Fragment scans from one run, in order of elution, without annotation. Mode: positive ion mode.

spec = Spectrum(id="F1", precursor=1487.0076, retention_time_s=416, masses=[104.1057, 184.0737, 478.3336, 495.3219, 496.3406, 497.3436, 498.3453, 499.3522, 510.3571, 599.4392, 600.4443, 991.6738, 992.6757, 993.6774, 994.6868, 1487.0095], heights=[6, 5, 2, 1, 100, 28, 5, 1, 4, 8, 3, 53, 25, 9, 2, 3])

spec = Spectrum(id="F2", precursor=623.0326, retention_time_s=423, masses=[269.9369, 331.9561, 351.9591, 352.9485, 393.9698, 413.9777, 415.9684, 455.9937, 475.9963, 477.9944, 540.0107, 620.3671, 623.0366], heights=[73, 32, 43, 37, 65, 72, 47, 43, 100, 66, 99, 45, 48])

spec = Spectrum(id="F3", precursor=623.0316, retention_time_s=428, masses=[165.0907, 242.2875, 427.3494, 428.3626, 475.9853, 477.9927, 480.3251, 540.0103, 558.0239, 623.0295], heights=[39, 13, 24, 17, 16, 17, 17, 28, 26, 100])

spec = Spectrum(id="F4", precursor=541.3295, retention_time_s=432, masses=[104.1072, 105.1109, 146.9821, 184.0724, 212.0550, 247.2359, 339.2179, 339.2888, 340.2875, 441.2338, 475.2200, 485.2626, 486.2670, 504.3535, 522.3431, 538.8105, 539.3198, 541.3300], heights=[41, 6, 31, 9, 4, 4, 5, 34, 9, 10, 5, 100, 12, 8, 6, 4, 42, 12])

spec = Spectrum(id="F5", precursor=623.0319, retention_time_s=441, masses=[119.0839, 246.9231, 274.9331, 287.9481, 289.9435, 331.9509, 351.9755, 393.9703, 413.9715, 455.9841, 475.9953, 540.0047, 541.0077, 558.0178, 598.3088, 599.2944, 601.3021, 623.0327], heights=[36, 26, 26, 33, 31, 54, 37, 49, 42, 65, 32, 59, 29, 28, 35, 30, 30, 100])

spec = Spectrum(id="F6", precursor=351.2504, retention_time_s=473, masses=[349.2311, 351.2489], heights=[5, 100])

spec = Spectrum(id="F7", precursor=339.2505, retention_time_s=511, masses=[337.1061, 339.2514], heights=[6, 100])

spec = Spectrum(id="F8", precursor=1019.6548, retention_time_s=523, masses=[380.2892, 401.2648, 402.2711, 403.2736, 403.3392, 437.3301, 641.3809, 642.3851, 643.3838], heights=[3, 100, 27, 3, 3, 7, 34, 16, 6])

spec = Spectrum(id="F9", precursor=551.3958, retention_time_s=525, masses=[106.0514, 107.0855, 131.0005, 149.0125, 155.0098, 173.0202, 197.1184, 206.1238, 223.0465, 260.0578, 263.2372, 319.1941, 337.2024, 338.2086, 369.3367, 370.3373, 374.2582, 374.7587, 375.2570, 382.3297, 449.3011, 536.3322], heights=[16, 6, 16, 6, 18, 10, 10, 6, 6, 8, 10, 12, 16, 8, 100, 7, 59, 26, 8, 12, 21, 29])

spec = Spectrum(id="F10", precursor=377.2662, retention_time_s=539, masses=[109.1005, 145.0068, 151.0018, 177.0343, 178.0057, 187.0533, 203.0489, 205.0280, 205.0577, 219.0433, 243.1011, 245.0612, 263.0708, 265.0714, 297.1636, 299.1625, 352.1622, 357.1843, 358.1859, 359.1821, 375.1943, 377.2670], heights=[6, 5, 5, 5, 4, 4, 4, 6, 4, 5, 5, 5, 9, 5, 14, 11, 9, 22, 10, 5, 60, 100])

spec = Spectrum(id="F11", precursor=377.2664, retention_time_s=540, masses=[145.0050, 149.0046, 159.0221, 161.0236, 163.0173, 166.0857, 173.0413, 199.0488, 203.0440, 211.0179, 227.0848, 263.0718, 265.0701, 297.1640, 298.1699, 299.1618, 357.1853, 358.1936, 359.1815, 360.1892, 375.1930, 377.2666], heights=[6, 6, 7, 4, 4, 5, 8, 4, 6, 6, 4, 5, 5, 19, 8, 7, 31, 5, 24, 5, 40, 100])

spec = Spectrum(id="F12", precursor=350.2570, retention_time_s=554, masses=[95.0848, 109.1007, 123.1161, 137.1313, 151.1492, 221.2261, 239.2365, 240.2396, 241.2427, 257.2470, 275.2591, 313.2740, 314.2765, 315.2794, 331.2842, 332.2874, 333.2908, 350.2588], heights=[4, 3, 2, 1, 1, 2, 43, 10, 1, 6, 1, 100, 23, 4, 32, 6, 1, 2])

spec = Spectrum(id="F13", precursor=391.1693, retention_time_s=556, masses=[105.0710, 119.0831, 142.9912, 147.9940, 157.0068, 158.9853, 163.0002, 168.9791, 171.0285, 173.0025, 175.0010, 185.0049, 197.0394, 199.0112, 239.2360, 251.0817, 255.0448, 313.2739, 314.2754, 373.1543, 375.1672, 391.1678], heights=[7, 9, 8, 8, 7, 9, 7, 7, 13, 14, 7, 8, 9, 8, 33, 8, 8, 45, 17, 7, 7, 100])

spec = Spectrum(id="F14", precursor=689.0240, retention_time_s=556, masses=[239.2365, 313.2730, 314.2780, 329.1782, 331.2836, 347.1886, 353.2663, 354.2699, 355.2726, 356.2748, 358.2433, 359.2479, 385.2003, 403.2135, 404.2166, 405.2107, 411.2090, 459.2344, 523.3832, 523.8845, 524.3829, 524.8844], heights=[14, 36, 10, 5, 18, 9, 82, 100, 75, 16, 6, 6, 6, 12, 5, 7, 6, 4, 10, 8, 12, 6])

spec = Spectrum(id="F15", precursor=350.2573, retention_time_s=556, masses=[95.0859, 96.0874, 97.1015, 109.1005, 110.1060, 123.1167, 124.1130, 137.1325, 179.1768, 221.2239, 239.2372, 240.2391, 257.2477, 258.2467, 275.2591, 313.2737, 314.2763, 315.2800, 331.2849, 332.2880, 333.2883, 350.2538], heights=[3, 1, 1, 3, 1, 4, 1, 3, 1, 3, 53, 9, 6, 1, 2, 100, 20, 4, 34, 8, 3, 2])

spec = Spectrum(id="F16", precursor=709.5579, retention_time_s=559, masses=[349.2730, 353.2668, 354.2695, 355.2735, 379.2827, 380.2860, 381.2890], heights=[1, 100, 20, 2, 75, 21, 3])

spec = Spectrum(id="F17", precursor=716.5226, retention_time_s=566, masses=[121.1002, 135.1161, 149.1332, 247.2399, 265.2523, 266.2559, 282.2784, 283.2711, 306.2794, 307.2826, 308.2933, 309.3003, 311.2530, 313.2750, 339.2889, 340.2907, 357.3008, 358.3028, 363.3037, 365.2666, 374.2999, 379.2815], heights=[4, 5, 8, 9, 32, 9, 7, 4, 100, 32, 31, 6, 5, 11, 28, 9, 26, 7, 4, 65, 10, 9])

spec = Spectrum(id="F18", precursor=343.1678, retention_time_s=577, masses=[109.1001, 137.1309, 149.0010, 159.0216, 163.0184, 163.1509, 173.0346, 174.0416, 187.0522, 215.0843, 227.0550, 227.0861, 253.2527, 279.2334, 297.1638, 298.1701, 299.1617, 325.1566, 326.1645, 327.2904, 328.2924, 343.1697], heights=[6, 5, 5, 5, 5, 4, 4, 4, 4, 5, 4, 8, 12, 5, 17, 6, 8, 9, 6, 36, 10, 100])

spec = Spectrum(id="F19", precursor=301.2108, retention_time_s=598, masses=[95.0843, 104.0789, 109.0991, 138.1369, 140.1519, 151.1518, 174.1525, 180.1921, 181.1555, 188.1682, 239.2339, 240.2395, 241.2451, 257.2470, 258.2509, 259.2535, 275.2541, 276.2582, 277.2654, 285.2440, 299.1173, 301.2102], heights=[3, 3, 3, 3, 3, 4, 4, 2, 3, 2, 5, 19, 3, 28, 100, 11, 3, 23, 4, 3, 3, 29])

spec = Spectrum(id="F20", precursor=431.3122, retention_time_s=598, masses=[133.9294, 365.3055, 367.2004, 370.2055, 429.2930, 429.3660, 431.3136], heights=[4, 2, 2, 2, 3, 2, 100])

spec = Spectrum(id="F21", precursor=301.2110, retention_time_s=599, masses=[96.0877, 103.0734, 108.0916, 137.1302, 149.1301, 153.1268, 155.1750, 187.1684, 188.1674, 202.1871, 222.2302, 239.2326, 240.2408, 241.2452, 257.2458, 258.2505, 259.2538, 275.2550, 276.2600, 277.2617, 299.2786, 301.2116], heights=[3, 3, 3, 4, 3, 2, 2, 4, 2, 2, 2, 6, 20, 4, 28, 100, 12, 8, 16, 5, 2, 20])

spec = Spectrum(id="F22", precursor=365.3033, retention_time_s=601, masses=[363.2867, 365.3030], heights=[17, 100])

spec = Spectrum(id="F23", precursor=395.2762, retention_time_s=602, masses=[156.9817, 158.9939, 313.1642, 329.1706, 331.1791, 333.1673, 347.1800, 349.1874, 365.1900, 367.2003, 372.2008, 393.1982, 393.2990, 395.2751], heights=[5, 15, 7, 9, 13, 9, 6, 14, 10, 5, 8, 8, 22, 100])

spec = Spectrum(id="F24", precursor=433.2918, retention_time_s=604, masses=[120.0825, 166.0882, 395.1911, 431.3102, 433.2923], heights=[6, 4, 3, 11, 100])

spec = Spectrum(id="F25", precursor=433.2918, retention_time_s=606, masses=[107.0895, 431.3125, 433.2911], heights=[3, 31, 100])

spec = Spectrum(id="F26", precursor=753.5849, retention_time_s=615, masses=[109.1015, 149.1303, 250.2572, 267.2650, 313.2736, 341.3041, 359.3170, 381.2973, 382.2968, 383.2965, 393.2981, 394.3030, 395.2770, 396.2801, 396.3613, 397.2816], heights=[6, 6, 3, 3, 5, 5, 7, 52, 12, 4, 16, 4, 100, 30, 3, 13])

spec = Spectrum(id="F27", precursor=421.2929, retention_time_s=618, masses=[155.0111, 361.2705, 421.2926], heights=[3, 3, 100])

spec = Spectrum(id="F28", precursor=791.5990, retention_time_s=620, masses=[184.0731, 305.2450, 393.2979, 394.3017, 395.3038, 421.2923, 422.2940], heights=[2, 3, 100, 21, 4, 12, 3])

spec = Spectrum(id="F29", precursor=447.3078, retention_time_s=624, masses=[215.0827, 445.2479, 447.3083], heights=[7, 7, 100])

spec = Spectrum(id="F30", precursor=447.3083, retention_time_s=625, masses=[327.2050, 365.3033, 444.3362, 447.3075], heights=[3, 3, 2, 100])

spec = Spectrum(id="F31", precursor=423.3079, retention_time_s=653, masses=[131.0013, 135.1148, 140.9834, 142.9991, 153.0209, 157.0199, 158.9922, 165.0905, 174.9911, 176.9878, 184.9967, 203.1783, 341.1984, 343.1961, 359.2102, 360.2125, 361.2060, 377.2185, 395.2303, 399.1794, 421.3275, 423.3080], heights=[2, 2, 2, 3, 2, 2, 3, 3, 2, 2, 2, 2, 3, 2, 3, 2, 2, 4, 2, 2, 33, 100])

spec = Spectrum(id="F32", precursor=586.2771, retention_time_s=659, masses=[105.0690, 211.0851, 225.0994, 239.1199, 240.1260, 255.1471, 259.1042, 259.1479, 260.1457, 271.1078, 273.1225, 286.1299, 288.1454, 289.1514, 299.1393, 300.1414, 301.1553, 302.1580, 303.1576, 504.3548, 584.2655, 586.2786], heights=[2, 3, 2, 2, 2, 2, 2, 2, 2, 4, 4, 12, 9, 2, 100, 16, 57, 12, 3, 2, 9, 15])

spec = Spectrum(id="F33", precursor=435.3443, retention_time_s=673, masses=[433.3318, 435.3449], heights=[4, 100])

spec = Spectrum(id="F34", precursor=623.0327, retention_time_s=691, masses=[236.2342, 242.2865, 250.2535, 262.2516, 264.2673, 265.2728, 274.9294, 282.2780, 311.9464, 331.9541, 351.9567, 393.9698, 413.9773, 455.9882, 475.9917, 477.9918, 540.0063, 558.0131, 604.6049, 605.6017, 621.4683, 623.0301], heights=[44, 43, 47, 68, 85, 36, 30, 21, 33, 21, 23, 46, 39, 35, 46, 23, 67, 47, 100, 26, 31, 71])

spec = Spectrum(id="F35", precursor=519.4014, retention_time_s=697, masses=[178.9742, 270.3133, 284.2994, 483.4060, 517.3812, 519.4034], heights=[44, 66, 41, 25, 25, 100])

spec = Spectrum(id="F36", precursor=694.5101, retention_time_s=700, masses=[135.1172, 233.1740, 282.2805, 356.2672, 357.2696, 413.2665, 414.2728, 415.2784, 431.2802, 432.2819, 691.4684, 691.6118, 692.4578, 694.5085], heights=[6, 6, 13, 6, 4, 100, 24, 4, 16, 4, 11, 4, 5, 83])

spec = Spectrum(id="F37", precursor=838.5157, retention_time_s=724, masses=[117.0903, 133.0858, 144.0768, 149.0964, 166.0900, 177.1126, 188.1018, 210.1149, 249.1092, 265.1613, 293.1396, 439.3921, 513.3928, 557.4174, 558.4273, 595.3430, 669.5048, 670.5164, 671.5078, 836.0392, 836.5350, 838.5180], heights=[10, 29, 26, 10, 16, 11, 22, 9, 14, 9, 20, 9, 11, 23, 7, 9, 47, 14, 9, 16, 33, 100])

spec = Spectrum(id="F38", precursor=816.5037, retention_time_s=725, masses=[99.0413, 133.0850, 144.0768, 145.0768, 149.0960, 166.0905, 167.1026, 177.1125, 184.0736, 188.1059, 201.1086, 247.0982, 249.1118, 293.1389, 557.4150, 558.4297, 813.0503, 813.5665, 814.0208, 814.5288, 814.6653, 816.5000], heights=[5, 8, 13, 4, 24, 9, 5, 12, 6, 5, 4, 5, 7, 5, 6, 5, 5, 4, 26, 36, 5, 100])

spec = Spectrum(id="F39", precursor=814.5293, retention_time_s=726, masses=[133.0836, 144.0760, 149.0947, 163.1079, 166.0907, 175.0974, 177.1123, 188.0990, 200.1209, 249.1122, 250.1162, 255.1538, 258.1664, 293.1384, 513.3983, 514.4069, 557.4226, 736.5411, 811.5415, 812.0518, 812.5566, 814.5312], heights=[19, 18, 13, 10, 23, 8, 9, 10, 11, 15, 8, 9, 9, 14, 13, 12, 9, 13, 13, 27, 21, 100])

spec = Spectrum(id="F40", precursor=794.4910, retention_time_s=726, masses=[113.0655, 133.0856, 144.0781, 149.0953, 166.0893, 177.1099, 188.1021, 210.1176, 221.1383, 249.1124, 263.2553, 265.1764, 293.1383, 355.2767, 371.2301, 497.1997, 513.3876, 557.4153, 558.4226, 792.0081, 792.5208, 794.4899], heights=[4, 8, 10, 14, 9, 4, 5, 4, 6, 10, 3, 3, 9, 4, 5, 3, 6, 10, 4, 20, 16, 100])

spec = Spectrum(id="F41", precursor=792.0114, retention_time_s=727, masses=[133.0862, 144.0770, 149.0955, 163.1093, 166.0900, 175.1305, 177.1099, 188.1020, 191.1077, 221.1394, 249.1125, 289.1323, 293.1378, 309.1830, 413.3719, 557.4182, 657.3784, 771.4323, 783.4941, 789.5390, 790.0353, 792.0111], heights=[14, 24, 35, 7, 30, 6, 17, 10, 7, 14, 17, 8, 13, 6, 6, 27, 7, 6, 9, 17, 17, 100])

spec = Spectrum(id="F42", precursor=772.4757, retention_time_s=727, masses=[131.0744, 144.0762, 149.0956, 166.0882, 177.1115, 188.0992, 210.1106, 221.1352, 249.1115, 293.1378, 513.3973, 514.3983, 546.2991, 546.7924, 557.4208, 558.4193, 761.4841, 761.9921, 768.5182, 769.9998, 770.5002, 772.4770], heights=[3, 4, 7, 10, 3, 5, 3, 2, 4, 4, 3, 2, 2, 3, 4, 2, 2, 2, 2, 23, 19, 100])

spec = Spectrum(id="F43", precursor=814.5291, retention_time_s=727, masses=[117.0923, 133.0901, 144.0749, 146.9801, 149.0951, 166.0902, 184.0746, 200.1216, 203.1306, 210.1164, 229.1430, 249.1097, 293.1353, 294.1477, 313.1963, 513.3958, 557.4211, 558.4213, 811.6017, 812.0590, 812.5526, 814.5339], heights=[20, 15, 57, 15, 27, 41, 17, 15, 17, 13, 18, 26, 31, 14, 14, 14, 17, 22, 13, 62, 63, 100])

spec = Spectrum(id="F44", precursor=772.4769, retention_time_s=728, masses=[99.0451, 133.0858, 144.0772, 149.0956, 166.0903, 177.1114, 188.1018, 221.1374, 232.1307, 247.0968, 249.1118, 293.1375, 294.1425, 309.1910, 513.3926, 514.3979, 557.4177, 558.4238, 609.2816, 769.9989, 770.4991, 772.4775], heights=[1, 4, 7, 10, 7, 4, 4, 1, 1, 2, 6, 5, 1, 2, 3, 1, 3, 2, 1, 24, 24, 100])

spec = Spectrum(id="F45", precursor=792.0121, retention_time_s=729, masses=[133.0855, 144.0755, 149.0960, 150.1004, 166.0881, 177.1140, 188.1022, 191.1102, 203.1246, 221.1374, 232.1301, 249.1135, 279.1190, 283.1741, 293.1383, 335.2560, 513.3942, 514.3990, 557.4188, 789.5358, 790.0334, 792.0117], heights=[46, 65, 73, 15, 76, 25, 37, 19, 17, 21, 17, 44, 19, 18, 56, 15, 18, 30, 37, 44, 22, 100])

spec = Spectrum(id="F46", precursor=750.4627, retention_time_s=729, masses=[99.0442, 133.0845, 144.0769, 149.0955, 163.1127, 166.0885, 177.1118, 188.1010, 216.0929, 221.1360, 249.1115, 293.1364, 355.2624, 412.2844, 513.3978, 557.4196, 558.4239, 739.4633, 746.5458, 747.9854, 748.4869, 750.4640], heights=[3, 6, 6, 12, 2, 5, 3, 3, 2, 2, 5, 6, 2, 2, 2, 3, 3, 3, 2, 24, 30, 100])

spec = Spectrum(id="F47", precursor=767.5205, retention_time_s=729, masses=[99.0429, 124.0788, 133.0861, 144.0774, 145.0553, 149.0950, 155.0996, 166.0878, 177.1114, 188.1026, 201.1044, 210.1127, 221.1386, 247.0972, 249.1130, 250.1112, 293.1374, 463.2582, 513.3959, 557.4190, 558.4222, 767.5204], heights=[13, 14, 71, 61, 9, 100, 16, 53, 39, 18, 9, 25, 22, 11, 52, 9, 46, 9, 26, 36, 15, 40])

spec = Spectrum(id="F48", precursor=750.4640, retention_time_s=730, masses=[99.0436, 133.0865, 144.0771, 149.0956, 150.0995, 166.0907, 177.1120, 188.1017, 210.1174, 221.1342, 249.1132, 250.1142, 293.1371, 513.3940, 514.3936, 557.4175, 558.4207, 739.4728, 747.0220, 747.9875, 748.4904, 750.4651], heights=[2, 3, 6, 7, 1, 4, 3, 1, 2, 2, 3, 1, 4, 3, 1, 3, 1, 3, 1, 24, 17, 100])

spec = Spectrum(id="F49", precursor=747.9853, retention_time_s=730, masses=[99.0441, 133.0857, 144.0755, 149.0963, 150.1012, 166.0902, 177.1124, 188.1012, 247.0964, 249.1121, 293.1387, 513.3908, 514.3990, 524.2838, 557.4180, 558.4267, 699.3846, 739.4743, 740.4819, 745.5071, 746.0169, 747.9862], heights=[6, 16, 20, 38, 6, 11, 15, 15, 5, 17, 15, 10, 7, 5, 11, 6, 5, 8, 6, 20, 14, 100])

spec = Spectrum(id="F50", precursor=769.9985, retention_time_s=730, masses=[99.0438, 111.1155, 131.0699, 133.0854, 144.0762, 149.0951, 150.0998, 166.0903, 177.1123, 188.1034, 221.1368, 247.0967, 249.1087, 293.1376, 392.2006, 513.3915, 557.4188, 745.4503, 761.4826, 767.5306, 768.0231, 769.9996], heights=[12, 11, 10, 12, 40, 43, 11, 30, 30, 10, 9, 11, 25, 34, 11, 13, 15, 13, 9, 32, 15, 100])

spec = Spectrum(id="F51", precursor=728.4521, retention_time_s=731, masses=[99.0455, 133.0852, 144.0768, 149.0964, 166.0900, 177.1102, 188.1050, 210.1187, 249.1124, 250.1123, 254.1421, 293.1397, 294.1360, 355.2617, 513.3981, 514.3997, 557.4235, 717.4600, 717.9542, 725.9743, 726.4729, 728.4518], heights=[1, 1, 4, 3, 3, 1, 1, 1, 3, 1, 1, 3, 1, 2, 2, 1, 2, 2, 3, 17, 13, 100])

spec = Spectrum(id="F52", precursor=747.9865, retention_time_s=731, masses=[133.0870, 144.0754, 149.0948, 166.0895, 177.1110, 210.1153, 221.1391, 232.1325, 247.0948, 249.1108, 250.1137, 265.1650, 293.1393, 306.2765, 513.3874, 557.4207, 736.9902, 739.9656, 740.4755, 745.5087, 746.0142, 747.9906], heights=[25, 23, 50, 9, 28, 8, 13, 7, 12, 19, 8, 8, 29, 7, 12, 14, 8, 11, 10, 19, 15, 100])

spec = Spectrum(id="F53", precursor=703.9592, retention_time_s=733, masses=[111.1156, 133.0858, 144.0757, 149.0952, 166.0892, 177.1130, 249.1118, 252.2654, 264.2680, 265.2696, 293.1365, 415.3105, 513.3914, 520.5081, 521.5112, 557.4203, 682.5633, 683.5646, 701.4800, 701.5498, 701.9839, 703.9598], heights=[11, 23, 17, 38, 13, 13, 20, 19, 75, 38, 20, 11, 17, 18, 20, 17, 29, 26, 14, 15, 16, 100])

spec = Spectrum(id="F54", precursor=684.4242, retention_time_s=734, masses=[133.0858, 144.0791, 147.1157, 149.0955, 166.0909, 249.1117, 250.1161, 262.2526, 280.2651, 293.1441, 298.2768, 373.2760, 417.2435, 458.2489, 513.3898, 557.4278, 655.3417, 664.6183, 681.9439, 682.4454, 682.6278, 684.4242], heights=[11, 13, 7, 20, 9, 8, 6, 8, 6, 11, 9, 7, 6, 7, 11, 7, 9, 8, 15, 30, 9, 100])

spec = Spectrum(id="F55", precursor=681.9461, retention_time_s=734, masses=[133.0840, 134.0865, 144.0797, 149.0974, 177.1113, 193.1184, 249.1116, 250.1184, 262.2536, 280.2650, 293.1401, 298.2723, 458.2455, 467.2396, 513.3937, 557.4131, 613.3475, 673.4412, 673.9390, 679.4608, 679.5002, 681.9442], heights=[18, 22, 42, 72, 21, 19, 31, 21, 26, 21, 19, 23, 21, 21, 23, 20, 19, 24, 26, 28, 21, 100])

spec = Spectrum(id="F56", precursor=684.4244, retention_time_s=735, masses=[133.0895, 149.0952, 150.1024, 166.0912, 177.1145, 188.1021, 210.1148, 249.1128, 262.2523, 276.1508, 280.2632, 298.2740, 375.2048, 458.2404, 557.4201, 567.2858, 664.6310, 673.4333, 681.9495, 682.4480, 682.6320, 684.4240], heights=[6, 20, 5, 10, 10, 6, 6, 6, 6, 6, 11, 10, 5, 5, 7, 5, 11, 5, 13, 19, 13, 100])

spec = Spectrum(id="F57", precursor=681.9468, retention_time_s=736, masses=[144.0780, 149.0959, 161.1374, 166.0904, 177.1098, 188.1047, 221.1217, 249.1165, 262.2594, 280.2614, 281.2739, 293.1393, 298.2721, 513.3945, 557.4276, 646.6085, 664.6216, 673.4326, 673.9528, 679.4682, 679.9727, 681.9479], heights=[41, 100, 20, 17, 53, 17, 19, 55, 34, 42, 17, 49, 25, 36, 30, 29, 30, 35, 16, 46, 18, 70])

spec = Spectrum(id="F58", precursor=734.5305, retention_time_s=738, masses=[177.1209, 303.2279, 414.2978, 415.3025, 416.3025, 454.2932, 659.5060, 731.5455, 732.5542, 734.5336], heights=[3, 4, 5, 9, 5, 11, 5, 4, 3, 100])

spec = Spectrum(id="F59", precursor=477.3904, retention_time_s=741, masses=[305.2534, 477.3905], heights=[4, 100])

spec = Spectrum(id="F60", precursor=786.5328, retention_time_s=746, masses=[123.0922, 124.0868, 125.0833, 126.0861, 184.0748, 200.1157, 313.2764, 335.2512, 439.2010, 495.2640, 511.2903, 533.2700, 663.4601, 664.4596, 786.5228], heights=[15, 100, 16, 3, 6, 3, 5, 6, 3, 5, 4, 3, 4, 5, 3])

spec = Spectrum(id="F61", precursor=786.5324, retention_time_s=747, masses=[123.0900, 124.0863, 125.0873, 184.0696, 495.2639, 551.3251, 663.4517, 786.5270], heights=[8, 100, 16, 4, 9, 5, 10, 4])

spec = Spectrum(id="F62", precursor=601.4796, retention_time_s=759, masses=[95.0865, 97.1023, 195.1728, 297.2764, 298.2781, 319.2227, 320.2236, 549.4853, 550.4857, 599.4961, 601.4788], heights=[4, 6, 4, 6, 4, 25, 6, 9, 6, 4, 100])

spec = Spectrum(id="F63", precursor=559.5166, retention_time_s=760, masses=[559.3796, 559.4333, 559.5172], heights=[9, 6, 100])

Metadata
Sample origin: Homo sapiens
Acquired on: maXis
Study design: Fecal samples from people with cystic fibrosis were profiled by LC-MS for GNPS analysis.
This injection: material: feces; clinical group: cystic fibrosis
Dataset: CF Fecal study
